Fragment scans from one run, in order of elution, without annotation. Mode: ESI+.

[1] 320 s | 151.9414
Strong (over 15%): 81.0557 96.0423 96.0784 111.0304 127.0832 135.1081 139.0058 148.9795 150.1295

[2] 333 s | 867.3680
Strong (over 15%): 453.1658 | Weak (up to 15%): 125.0744 246.1020 281.0444 300.0228 324.1592 454.1670 455.1608 563.9622 622.0419

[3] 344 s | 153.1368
Strong (over 15%): 153.1371 | Weak (up to 15%): 79.0534 85.0363 88.0013 96.0800 98.0595 110.0828 116.0032 125.1116 150.8941

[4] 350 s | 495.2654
Strong (over 15%): 184.0740 | Weak (up to 15%): 86.0967 104.1107 125.0000 201.8981 286.9261 311.2583 315.0089 345.1435 449.2464

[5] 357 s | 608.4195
Strong (over 15%): 357.2785 358.2823 431.2469 449.2584 | Weak (up to 15%): 215.1816 221.1566 339.2691 450.2648 467.2713 468.2738

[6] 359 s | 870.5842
Strong (over 15%): 337.2748 338.2759 460.2828 478.2946 479.2940 | Weak (up to 15%): 216.0657 306.2774 474.2416 476.2442 480.2962

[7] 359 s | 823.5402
Strong (over 15%): 431.2515 437.1888 449.2536 450.2627 467.2641 627.3901 823.5406 | Weak (up to 15%): 416.2896 437.2728 821.5259

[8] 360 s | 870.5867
Strong (over 15%): 337.2756 460.2844 478.2949 | Weak (up to 15%): 263.2415 338.2820 473.2403 474.2419 475.2467 476.2455 479.2957

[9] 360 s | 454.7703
Strong (over 15%): 357.2808 415.2852 416.2968 433.2886 | Weak (up to 15%): 93.0714 189.1615 203.1769 358.2805 431.2414 449.2550

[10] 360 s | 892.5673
Strong (over 15%): 415.2887 439.2244 457.2333 500.2769 501.2802 | Weak (up to 15%): 131.0837 458.2303 497.2470 845.4995 878.5140

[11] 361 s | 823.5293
Strong (over 15%): 326.2265 357.2831 411.1971 431.2480 432.2826 449.2532 450.2626 467.2667 487.7775 600.3849

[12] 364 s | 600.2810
Strong (over 15%): 104.1085 431.2470 483.2469 484.2374 542.3209 | Weak (up to 15%): 461.6852 463.7137 474.1349 486.2724 543.3168

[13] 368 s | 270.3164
Strong (over 15%): 84.9569 186.2215 270.3175 | Weak (up to 15%): 125.0258 136.9309 150.8969 167.9218 194.9914 210.8329 216.9808

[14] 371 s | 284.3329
Strong (over 15%): 284.3321 | Weak (up to 15%): 93.0694 131.0848 134.0677 184.0697 187.1509 192.8683 197.0823 200.8690 208.8873

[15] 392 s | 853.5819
Strong (over 15%): 853.5803 | Weak (up to 15%): 184.0744 264.2792 301.2089 305.9811 349.1083 439.1411 540.1861 690.9579 851.2021

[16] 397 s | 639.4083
Strong (over 15%): 639.4081 | Weak (up to 15%): 177.1618 184.0765 265.2693 284.9085 301.1419 317.2081 327.1830 507.2443 637.1035

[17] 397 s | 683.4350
Strong (over 15%): 359.0284 680.4734 683.4319 | Weak (up to 15%): 162.9170 195.1363 277.8647 299.0628 303.1557 487.1173 487.2717

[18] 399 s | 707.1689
Strong (over 15%): 493.3589 707.1635 | Weak (up to 15%): 104.9906 149.0227 203.0495 311.1224 316.0057 348.8874 534.9810 541.2705

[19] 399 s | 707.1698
Strong (over 15%): 184.0726 263.1714 707.1691 | Weak (up to 15%): 173.1558 264.2685 352.9354 355.2610 356.0636 483.2226 512.3043

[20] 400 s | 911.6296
Strong (over 15%): 911.6351 | Weak (up to 15%): 135.0026 180.8736 184.0740 218.0800 244.8698 318.9912 485.8698 530.2202 552.9490

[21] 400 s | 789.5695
Strong (over 15%): 184.0738 789.5690 | Weak (up to 15%): 86.0969 343.2457 434.2952 460.7796 489.2574 646.6141 680.4889 786.0914

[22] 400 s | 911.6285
Strong (over 15%): 400.9166 488.3457 911.6301 | Weak (up to 15%): 177.0887 184.0757 266.1758 533.3461 540.3064 657.1571 907.3422

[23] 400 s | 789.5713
Strong (over 15%): 184.0731 789.5649 | Weak (up to 15%): 208.0007 213.1252 327.1039 341.2289 384.8490 517.1929 591.5284 637.9576

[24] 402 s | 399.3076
Strong (over 15%): 298.2767 371.0333 399.3055 | Weak (up to 15%): 76.9337 104.0699 133.0305 147.0044 159.9694 225.0664 284.2625

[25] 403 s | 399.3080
Strong (over 15%): 184.0723 298.2751 399.3101 | Weak (up to 15%): 95.0853 131.0045 179.1445 251.2524 311.9608 397.2101 397.2454

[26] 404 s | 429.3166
Strong (over 15%): 429.3190 | Weak (up to 15%): 83.0597 90.9776 102.0578 121.0276 158.9617 162.0179 185.8920 255.1341 426.3311

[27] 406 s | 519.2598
Strong (over 15%): 184.0719 307.1043 517.3347 517.3766 519.2582 | Weak (up to 15%): 282.2746 347.2573 361.1864 363.1718 373.1884

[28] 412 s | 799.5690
Strong (over 15%): 184.0742 355.2638 356.2676 | Weak (up to 15%): 104.1053 245.1529 337.2544 561.2937 727.5269 728.5292 745.5370

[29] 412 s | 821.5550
Strong (over 15%): 184.0744 821.5552 | Weak (up to 15%): 80.9462 226.9587 427.2540 483.8727 572.9932 642.5806 766.5669 803.0737

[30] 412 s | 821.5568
Strong (over 15%): 184.0733 226.9506 766.5731 821.5496 | Weak (up to 15%): 259.1672 310.1464 317.0996 346.9717 485.4071 642.5842

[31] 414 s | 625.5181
Strong (over 15%): 622.0291 623.0319 | Weak (up to 15%): 289.9437 393.9730 455.9893 477.9914 540.0068 541.0057 558.0167 623.2307

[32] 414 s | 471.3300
Strong (over 15%): 240.2297 323.3522 430.2873 471.3250 | Weak (up to 15%): 82.9477 135.0020 171.0101 200.9597 235.1257 360.9815

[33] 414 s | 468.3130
Strong (over 15%): 84.0810 125.0545 153.0893 184.0747 209.1002 240.2311 257.0608 326.3008 351.1700 405.3318

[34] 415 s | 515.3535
Strong (over 15%): 219.0586 249.9144 264.2665 457.3326 515.3555 | Weak (up to 15%): 256.2650 329.1787 383.1682 397.2731 453.2678

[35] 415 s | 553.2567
Strong (over 15%): 353.2637 354.2705 550.6306 551.6321 553.2551 | Weak (up to 15%): 161.0296 173.0204 323.1994 399.3332 420.0231

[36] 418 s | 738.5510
Strong (over 15%): 738.5515 | Weak (up to 15%): 90.9752 184.0703 200.9519 226.9510 264.2592 379.2839 456.3113 692.5133 735.5105

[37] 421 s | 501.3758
Strong (over 15%): 501.3760 | Weak (up to 15%): 90.9779 158.9646 184.8893 226.9513 255.2273 402.2844 437.1980 445.3275 499.3606

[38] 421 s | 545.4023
Strong (over 15%): 545.4044 | Weak (up to 15%): 115.0743 140.0654 184.8896 185.0069 216.9195 285.0998 391.3807 446.9186 479.4016

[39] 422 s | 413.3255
Strong (over 15%): 413.3259 | Weak (up to 15%): 90.9753 122.0986 164.0830 184.0307 184.0691 299.2758 312.2882 373.2195 381.0887

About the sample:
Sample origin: Gardnerella vaginalis
Instrument: maXis
Run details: strain: Gardnerella vaginalis JCP8108; method: polar C18 reverse phase, positive ESI, maXis Q-ToF; medium: fecal culture medium with bile salts; time: 72 h anaerobic incubation; material: bacterial culture; extract: methanol
Title: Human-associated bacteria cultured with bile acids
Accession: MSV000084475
